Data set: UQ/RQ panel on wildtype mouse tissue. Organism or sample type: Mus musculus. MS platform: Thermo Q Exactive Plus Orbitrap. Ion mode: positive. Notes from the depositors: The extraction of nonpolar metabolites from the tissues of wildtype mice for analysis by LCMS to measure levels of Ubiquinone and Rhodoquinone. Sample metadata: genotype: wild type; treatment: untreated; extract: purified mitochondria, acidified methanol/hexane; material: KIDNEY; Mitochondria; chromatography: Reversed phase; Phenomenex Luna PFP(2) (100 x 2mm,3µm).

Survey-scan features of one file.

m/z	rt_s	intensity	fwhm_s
798.609	40	6.7e4	5
605.306	40	4.1e4	2
860.517	40	5.9e4	5
602.277	41	9.6e4	2
616.183	41	9.7e4	2
674.508	41	9.1e4	2
775.604	41	5.9e4	16
798.579	42	7.3e4	1
795.909	42	4.1e4	1
662.412	42	4.0e4	2
802.698	42	4.5e4	31
979.584	42	1.8e5	1
625.209	42	8.4e4	2
801.676	42	7.4e4	5
621.214	42	7.1e4	2
862.624	42	4.5e4	7
648.198	42	8.2e4	2
632.227	42	7.8e4	2
760.874	42	4.5e4	119
820.596	42	4.2e4	7
830.574	42	4.0e4	2
790.616	42	1.3e5	3
800.620	42	1.1e5	8
860.621	42	8.5e4	5
872.724	42	7.9e4	10
736.578	42	7.7e4	66
624.201	42	6.2e4	2
610.257	42	5.2e4	2
953.592	42	4.6e4	3
760.296	42	4.3e4	116
756.553	42	9.1e4	7
804.555	42	5.6e4	7
608.229	42	5.1e4	2
797.597	42	4.9e4	8
774.600	42	1.3e5	17
773.586	42	1.3e5	15
614.443	42	7.4e4	2
828.553	42	5.6e4	7
794.580	42	5.6e4	15
830.573	42	4.6e4	5
